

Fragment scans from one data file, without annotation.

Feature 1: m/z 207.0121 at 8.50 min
33-100%: 207.0122
8-33%: 143.0502
